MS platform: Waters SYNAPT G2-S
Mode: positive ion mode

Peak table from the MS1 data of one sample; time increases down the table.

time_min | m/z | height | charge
14.25 | 105.963 | 1.2e2 | -
14.31 | 152.923 | 4.7e2 | -
14.31 | 211.930 | 3.9e2 | -
14.31 | 389.811 | 3.5e2 | -
14.31 | 183.923 | 2.7e2 | -
14.31 | 248.958 | 2.4e2 | -
14.31 | 153.918 | 2.2e2 | -
14.31 | 359.828 | 1.5e2 | -
14.31 | 312.844 | 1.5e2 | -
14.31 | 105.034 | 1.1e2 | -
14.39 | 191.935 | 7.8e2 | -
14.39 | 269.909 | 6.9e2 | -
14.39 | 241.919 | 1.0e2 | -
14.44 | 398.831 | 1.6e2 | -
14.52 | 243.898 | 2.2e2 | -
14.52 | 288.915 | 1.8e2 | -
14.58 | 110.072 | 1.6e2 | -
14.58 | 173.868 | 1.1e2 | -
